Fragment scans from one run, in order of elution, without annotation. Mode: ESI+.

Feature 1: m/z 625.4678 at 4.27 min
	622.0289(105)
	313.2253(31)
	296.2174(202)
	295.2140(999)
	293.1981(124)
	279.2168(34)
	278.2060(76)
	277.2025(373)
	275.1868(66)
	259.1904(43)
	250.2092(31)
	249.2059(154)
	231.1938(36)
	181.1013(47)
	171.0799(36)
	167.1208(33)
	139.0864(61)
	137.0708(80)
	125.0694(37)
	121.0740(41)

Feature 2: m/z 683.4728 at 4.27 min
	354.2238(221)
	353.2204(999)
	336.2124(45)
	335.2090(223)
	295.2143(35)

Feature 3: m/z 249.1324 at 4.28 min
	191.0859(106)
	176.0607(38)
	161.0730(32)
	151.0520(56)
	138.0388(83)
	137.0704(51)
	137.0342(999)
	135.0541(39)
	133.0751(44)
	131.0599(31)
	125.0332(58)
	119.0573(42)
	109.0362(162)
	107.0565(40)
	105.0405(31)
	95.0549(30)
	91.0233(47)
	81.0377(191)
	79.0210(58)

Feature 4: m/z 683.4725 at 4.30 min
	354.2240(216)
	353.2202(999)
	351.2043(103)
	336.2127(49)
	335.2089(225)

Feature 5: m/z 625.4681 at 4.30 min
	623.0313(197)
	622.0295(747)
	540.0048(96)
	477.9856(44)
	353.2196(78)
	313.2248(38)
	297.2245(42)
	296.2178(193)
	295.2141(999)
	294.2011(30)
	293.1984(156)
	279.2169(63)
	278.2056(83)
	277.2025(400)
	275.1869(87)
	259.1904(41)
	249.2056(150)
	231.1944(44)
	184.0532(90)
	181.1014(56)
	171.0806(47)
	161.1095(31)
	151.0876(42)
	139.0863(75)
	137.0709(100)
	135.0910(38)
	125.0692(40)
	121.0742(51)
	109.0729(50)
	107.0569(32)
	95.0547(46)

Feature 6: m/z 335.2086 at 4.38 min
	335.2088(999)
	333.1941(93)
	323.1904(28)
	320.1990(34)
	319.1937(200)
	318.1963(37)
	317.1975(61)
	253.1434(33)
	251.1265(31)
	230.0773(108)
	229.0706(188)
	209.1138(29)
	197.1143(40)
	196.1047(37)
	195.0978(69)
	186.0830(196)
	185.0775(862)
	183.0952(74)
	170.0529(160)
	169.9926(30)
	159.0931(34)
	157.0771(49)
	147.0920(30)
	145.0762(29)
	135.0911(37)
	133.0748(35)
	131.0594(29)
	127.0056(186)
	125.9981(242)
	121.0735(34)
	119.0579(32)
	109.0739(30)
	107.0578(40)
	105.0407(55)
	95.0558(58)
	93.0388(36)

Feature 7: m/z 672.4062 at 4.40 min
	672.4054(190)
	630.4249(58)
	629.4180(113)
	628.4149(248)
	576.3965(38)
	230.0786(239)
	229.0711(87)
	187.0751(46)
	186.0830(202)
	185.0776(999)
	127.0058(33)

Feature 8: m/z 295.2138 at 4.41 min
	293.1978(129)
	277.2026(192)
	179.1217(108)
	171.0947(130)
	163.0891(509)
	161.1093(195)
	159.0936(99)
	157.0793(134)
	152.0914(110)
	151.0875(999)
	149.1086(136)
	149.0711(100)
	147.0922(239)
	145.0767(422)
	137.0701(163)
	135.0908(299)
	133.0751(316)
	131.0587(152)
	129.0433(88)
	127.0066(174)
	123.0549(92)
	121.0741(362)
	119.0579(334)
	117.0414(131)
	109.0732(222)
	107.0567(410)
	105.0405(388)
	99.0511(100)
	95.0549(298)
	95.0188(136)
	93.0391(343)
	91.0234(324)
	83.0536(154)
	81.0375(233)
	79.0217(254)
	67.0197(140)

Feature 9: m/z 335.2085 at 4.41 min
	335.2091(999)
	333.1912(218)
	319.1946(161)
	317.2002(50)
	278.2344(289)
	249.1121(44)
	236.1418(47)
	230.0774(73)
	229.0697(130)
	221.1144(47)
	207.1571(51)
	197.1113(44)
	195.0979(43)
	186.0824(224)
	185.0772(718)
	183.0954(56)
	177.1057(74)
	171.0932(45)
	170.0515(73)
	157.0787(82)
	147.0918(103)
	145.0751(86)
	135.0555(95)
	133.0746(79)
	131.0594(86)
	127.0058(203)
	125.9986(276)
	121.0718(61)
	119.0584(84)
	109.0724(54)
	107.0562(81)
	105.0417(63)
	95.0548(102)
	93.0403(72)
	91.0242(80)
	81.0372(45)

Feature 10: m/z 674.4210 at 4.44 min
	674.4160(114)
	672.4050(261)
	671.3947(90)
	654.3934(54)
	631.4280(75)
	630.4268(174)
	629.4174(197)
	628.4140(460)
	627.4009(67)
	610.4041(85)
	576.3898(81)
	558.3882(59)
	481.2874(101)
	367.2371(206)
	366.2206(58)
	365.2208(359)
	363.2061(113)
	351.2042(77)
	335.2076(249)
	333.1920(311)
	294.1676(70)
	293.1970(83)
	277.2022(85)
	275.1884(61)
	247.0629(70)
	246.0725(212)
	245.0667(854)
	230.0784(497)
	229.0718(80)
	209.1099(59)
	201.0740(152)
	187.0866(60)
	186.0839(379)
	185.0772(999)
	184.0527(860)
	127.0074(92)

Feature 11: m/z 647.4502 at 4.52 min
	337.2239(203)
	336.2121(187)
	335.2087(999)
	334.1970(49)
	333.1931(229)
	184.0530(30)

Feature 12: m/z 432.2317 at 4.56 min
	184.0523(71)
	147.0405(34)
	136.0577(85)
	135.0547(641)
	133.0391(34)
	129.0281(51)
	120.0613(113)
	119.0580(999)
	111.0157(30)
	107.0564(271)
	91.0226(42)

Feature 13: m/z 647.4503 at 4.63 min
	338.2276(86)
	337.2244(563)
	336.2122(192)
	335.2087(999)
	297.2296(91)
	279.2178(58)

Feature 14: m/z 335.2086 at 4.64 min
	335.2087(999)
	315.1844(12)
	301.2058(13)
	296.2457(19)
	294.2308(29)
	287.1503(13)
	205.1390(11)
	195.0793(17)
	192.1173(21)
	186.0833(11)
	185.0780(13)
	177.1058(14)
	177.0330(20)
	176.1230(17)
	164.0836(11)
	151.0515(13)
	149.1070(11)
	148.0517(26)
	147.0942(17)
	145.0758(11)
	137.0334(22)
	135.0923(14)
	135.0536(26)
	133.0752(11)
	131.0598(13)
	127.0052(14)
	125.0331(16)
	124.0126(16)
	120.0549(13)
	119.0577(19)
	109.0723(11)
	107.0567(26)
	105.0404(31)
	95.0555(23)
	93.0393(12)
	81.0379(19)

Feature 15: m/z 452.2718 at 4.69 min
	312.2500(216)
	311.2462(999)
	281.2529(42)
	280.2501(177)
	237.2045(43)
	184.0516(72)
	154.9866(68)
	135.0913(38)
	109.0725(31)
	95.0549(38)
	81.0374(32)

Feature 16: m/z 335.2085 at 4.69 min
	335.2084(999)
	333.1930(269)
	319.2140(180)
	309.2290(51)
	291.2182(60)
	288.1818(138)
	250.1286(54)
	204.1196(241)
	185.1110(51)
	177.1052(51)
	175.1266(50)
	162.0683(199)
	161.0727(49)
	159.0940(64)
	151.0517(51)
	150.0385(48)
	149.0361(52)
	147.0922(53)
	145.0767(60)
	137.0343(456)
	135.0548(139)
	133.0744(58)
	125.0692(49)
	125.0332(50)
	123.0527(59)
	122.0326(78)
	121.0737(49)
	119.0590(58)
	109.0723(50)
	109.0360(50)
	107.0569(126)
	105.0410(50)
	97.0702(55)
	95.0550(59)
	93.0393(56)
	81.0366(44)

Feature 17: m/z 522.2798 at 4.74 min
	351.2625(35)
	350.2589(133)
	338.2664(251)
	337.2633(999)
	263.2221(111)
	245.2105(48)
	184.0523(30)
	172.9991(163)
	154.9868(154)
	135.0909(32)
	123.0893(39)
	121.0738(37)
	109.0726(42)
	106.0210(71)
	98.9544(112)
	95.0550(69)
	88.0078(120)
	81.0375(50)

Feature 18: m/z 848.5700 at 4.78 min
	831.5623(57)
	830.5609(110)
	812.5498(34)
	542.3203(124)
	483.2447(60)
	393.2543(66)
	338.2667(74)
	337.2639(309)
	185.0562(69)
	184.0526(999)

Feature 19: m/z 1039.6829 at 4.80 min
	1039.6815(95)
	521.3410(158)
	520.3373(565)
	185.0557(57)
	184.0526(999)

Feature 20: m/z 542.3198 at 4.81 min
	542.3209(177)
	540.3741(43)
	539.3846(34)
	484.2475(108)
	483.2440(426)
	427.3187(57)
	425.3178(38)
	424.3135(89)
	410.3063(57)
	409.3040(181)
	391.2920(39)
	382.3137(52)
	381.3077(201)
	363.2959(60)
	359.2462(44)
	338.2663(147)
	337.2634(532)
	285.1725(47)
	257.1754(45)
	239.1622(53)
	185.0766(51)
	185.0560(57)
	184.0526(999)
	161.1095(31)
	147.0919(38)
	146.9573(831)
	145.0750(30)
	144.0416(35)
	135.0912(44)
	124.9729(37)
	121.0737(34)
	109.0729(39)
	104.0771(55)
	95.0548(60)
	86.0653(91)
	83.0541(46)

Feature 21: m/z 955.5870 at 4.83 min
	480.2950(40)
	479.2923(257)
	478.2887(999)
	461.2810(66)
	460.2775(252)
	417.2337(45)
	338.2672(182)
	337.2638(844)
	306.2675(54)
	263.2224(41)
	216.0450(44)

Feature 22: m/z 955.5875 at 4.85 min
	955.5879(40)
	953.5726(59)
	894.5444(60)
	798.9814(54)
	544.3281(34)
	543.3216(126)
	542.3191(458)
	539.8124(41)
	539.3105(65)
	522.3403(57)
	521.3409(319)
	520.3367(999)
	502.3268(78)
	484.2492(41)
	483.2445(171)
	480.2977(37)
	479.2918(244)
	478.2890(762)
	461.2795(45)
	460.2783(241)
	417.2336(46)
	339.2737(30)
	338.2682(209)
	337.2638(918)
	313.2631(35)
	306.2679(74)
	263.2235(35)
	216.0449(47)
	185.0546(39)
	184.0526(620)
	104.0779(305)

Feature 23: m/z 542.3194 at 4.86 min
	542.3198(164)
	502.3251(30)
	485.2509(42)
	484.2481(285)
	483.2445(999)
	338.2678(34)
	337.2639(118)
	184.0527(78)
	146.9575(190)
	104.0779(352)
	86.0651(50)

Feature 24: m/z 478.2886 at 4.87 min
	441.2933(51)
	424.2852(47)
	423.2833(74)
	395.2852(72)
	338.2662(250)
	337.2630(999)
	315.2205(53)
	313.2607(129)
	313.2069(45)
	307.2682(46)
	306.2671(158)
	263.2233(67)
	243.1215(47)
	215.1253(46)
	191.0877(55)
	184.0528(219)
	173.0753(66)
	165.1414(61)
	163.1254(75)
	161.1106(114)
	161.0729(46)
	159.0948(56)
	147.0935(52)
	135.0915(48)
	133.0751(63)
	123.0891(48)
	121.0739(87)
	119.0581(68)
	109.0737(77)
	109.0356(46)
	107.0567(107)
	105.0406(49)
	95.0548(111)
	93.0392(44)
	83.0537(89)
	81.0376(122)

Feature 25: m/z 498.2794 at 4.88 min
	498.2818(47)
	496.3574(380)
	496.3080(515)
	495.3046(977)
	481.2894(44)
	478.3495(70)
	457.2290(49)
	437.2958(60)
	326.2579(107)
	314.2653(225)
	313.2621(999)
	239.2214(58)
	237.1361(44)
	236.1328(341)
	185.0759(33)
	184.0522(235)
	179.1220(35)
	172.9992(104)
	154.9868(164)
	109.0721(37)
	106.0214(37)
	98.9548(56)
	95.0545(49)
	93.0400(31)
	88.0083(70)

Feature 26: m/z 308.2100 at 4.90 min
	290.1980(142)
	262.2013(97)
	192.1180(95)
	179.0851(103)
	165.0887(114)
	164.0844(999)
	150.1052(36)
	138.1029(46)
	135.0557(32)
	125.0695(62)
	109.0728(38)
	107.0573(51)
	97.0706(36)
	93.0408(31)
	81.0373(45)
	79.0211(36)

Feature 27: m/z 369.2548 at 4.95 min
	351.2433(103)
	278.2050(179)
	277.2024(648)
	259.1901(96)
	249.2057(176)
	231.1934(145)
	179.1217(158)
	177.1065(68)
	175.1256(98)
	171.0946(98)
	165.1054(335)
	163.1250(69)
	161.1091(200)
	152.0909(110)
	151.0878(999)
	149.1081(125)
	147.0925(217)
	135.0907(169)
	135.0542(79)
	133.0746(330)
	131.0589(91)
	125.0693(160)
	123.0893(79)
	121.0739(165)
	119.0581(178)
	109.0727(240)
	109.0354(120)
	107.0571(282)
	105.0404(208)
	95.0551(213)
	95.0188(337)
	93.0390(275)
	91.0232(150)
	81.0375(239)
	81.0014(282)
	79.0215(151)

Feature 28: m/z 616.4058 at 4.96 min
	614.4390(277)
	614.3635(48)
	613.4031(88)
	558.0203(58)
	540.0024(141)
	520.3609(55)
	477.9846(65)
	436.3317(136)
	418.3261(47)
	337.2651(98)
	335.2079(58)
	335.1739(56)
	334.1973(56)
	333.1919(236)
	319.2133(143)
	313.2581(63)
	303.1437(276)
	249.1325(65)
	231.0843(113)
	229.1291(54)
	186.0897(48)
	184.0523(260)
	182.0977(89)
	164.0843(415)
	163.0918(100)
	162.0900(999)
	152.0837(92)
	147.0562(62)
	146.0737(65)
	145.0768(50)
	135.0902(52)
	135.0542(75)
	131.0224(232)
	121.0734(70)
	109.0731(75)
	105.0398(62)

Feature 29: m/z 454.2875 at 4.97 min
	337.2636(57)
	315.2679(31)
	314.2657(212)
	313.2620(999)
	283.2692(33)
	282.2655(164)
	154.9868(57)
	98.9542(30)
	95.0548(38)

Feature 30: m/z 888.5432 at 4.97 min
	457.2276(62)
	455.2909(159)
	454.2878(636)
	451.2200(32)
	437.2796(62)
	436.2765(211)
	393.2324(91)
	337.2625(68)
	314.2659(201)
	313.2621(999)
	282.2661(64)
	216.0452(42)
	184.0526(88)

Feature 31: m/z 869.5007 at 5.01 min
	418.2374(40)
	417.2337(147)
	338.2674(233)
	337.2636(999)
	264.2257(109)
	263.2223(572)
	246.2143(37)
	245.2105(187)
	172.9991(122)
	154.9869(428)
	98.9543(55)

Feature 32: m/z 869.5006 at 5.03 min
	418.2364(34)
	417.2334(142)
	339.2675(30)
	338.2666(232)
	337.2633(999)
	264.2256(120)
	263.2222(590)
	246.2141(36)
	245.2103(184)
	184.0528(77)
	172.9990(131)
	163.1256(33)
	154.9868(471)
	149.1072(31)
	109.0727(31)
	98.9542(60)
	95.0551(31)

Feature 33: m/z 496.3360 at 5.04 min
	496.3362(112)
	480.3630(114)
	478.3268(32)
	337.2631(127)
	313.2625(40)
	263.2226(36)
	237.1358(82)
	236.1325(999)
	185.0554(46)
	184.0524(682)
	154.9867(63)
	144.0771(32)
	124.9729(36)
	104.0775(148)
	98.9538(43)
	86.0651(34)

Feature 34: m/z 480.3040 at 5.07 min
	340.2828(250)
	339.2792(999)
	309.2865(37)
	308.2826(176)
	265.2373(31)
	184.0525(86)
	154.9868(45)
	153.0673(36)
	135.0912(38)
	121.0739(30)
	109.0721(35)
	98.9539(35)
	95.0552(41)
	83.0532(35)

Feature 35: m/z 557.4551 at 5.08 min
	557.4557(225)
	555.3641(58)
	554.3732(87)
	511.3116(43)
	509.2234(64)
	493.3010(63)
	432.2070(64)
	375.2958(66)
	277.2017(37)
	250.0623(68)
	249.1474(33)
	249.0601(558)
	231.1430(42)
	229.1270(31)
	227.1110(36)
	195.1010(117)
	194.0976(999)
	184.0525(103)
	175.1265(42)
	173.1112(37)
	161.1097(54)
	155.0842(32)
	150.0025(55)
	148.9989(763)
	147.0922(37)
	145.0755(33)
	135.0743(55)
	134.0708(565)
	119.0563(37)
	109.0720(45)
	108.0527(33)
	107.0566(38)
	105.0402(35)
	95.0553(35)

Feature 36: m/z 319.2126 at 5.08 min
	303.2183(54)
	265.1647(349)
	193.1378(36)
	180.1258(65)
	179.1219(999)
	149.0723(31)
	137.0704(47)
	135.0551(96)
	124.0565(33)
	123.0532(498)
	121.0730(31)
	119.0581(31)
	109.0370(74)
	107.0559(31)

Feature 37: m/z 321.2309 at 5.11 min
	321.2312(261)
	303.2220(45)
	266.1721(31)
	265.1649(209)
	205.1399(42)
	193.1390(43)
	180.1249(108)
	179.1217(999)
	159.0941(31)
	137.0712(46)
	135.0546(85)
	124.0573(42)
	123.0535(457)
	119.0569(36)
	109.0361(82)
	107.0565(45)
	105.0413(31)
	95.0554(51)
	93.0389(49)

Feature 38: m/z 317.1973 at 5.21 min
	317.1966(999)
	247.1556(66)
	229.1027(73)
	227.1248(72)
	201.1099(79)
	189.1408(103)
	186.0853(64)
	185.0765(74)
	179.1261(100)
	177.1080(170)
	175.1231(70)
	173.1095(105)
	163.0929(110)
	161.1111(98)
	159.0900(64)
	151.0882(77)
	151.0524(84)
	149.0715(183)
	147.0910(125)
	147.0550(90)
	146.0830(71)
	145.0750(131)
	135.0568(207)
	133.0766(135)
	131.0605(131)
	123.0915(64)
	123.0521(96)
	121.0749(75)
	119.0575(190)
	109.0714(217)
	109.0360(69)
	107.0563(123)
	105.0407(191)
	95.0553(213)
	93.0402(185)
	83.0528(78)

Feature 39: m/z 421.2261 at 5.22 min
	421.2257(999)
	376.2785(22)
	322.1363(86)
	321.1328(663)
	252.1804(32)
	222.0395(22)
	221.0371(332)
	203.0253(107)
	184.0529(23)
	164.9700(20)
	146.9575(475)
	141.0632(36)

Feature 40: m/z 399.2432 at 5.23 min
	399.2427(31)
	383.2657(35)
	361.2625(51)
	317.1982(58)
	299.1484(236)
	255.1590(37)
	243.0837(34)
	229.0569(32)
	200.0561(53)
	199.0537(999)
	184.0517(87)
	161.1090(39)
	151.0506(33)
	147.0930(51)
	142.9854(465)
	139.0872(31)
	137.1040(30)
	135.0912(31)
	135.0551(31)
	133.0768(52)
	131.0597(30)
	125.0680(36)
	124.9733(347)
	121.0710(33)
	119.0573(56)
	116.9665(41)
	109.0719(53)
	107.0558(40)
	104.0417(35)
	102.0707(38)
	101.0664(415)
	98.9542(928)
	95.0554(63)
	93.0403(40)
	83.0533(147)
	81.0389(31)

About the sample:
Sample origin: Clitocybe sclerotoidea
Acquired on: impact HD
This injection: material: mushroom fruiting body tissue; extract: methanol; setting: wild collected, mushroom festival, rural
Project: Mount Pisgah Mushrooms 2019 Samples
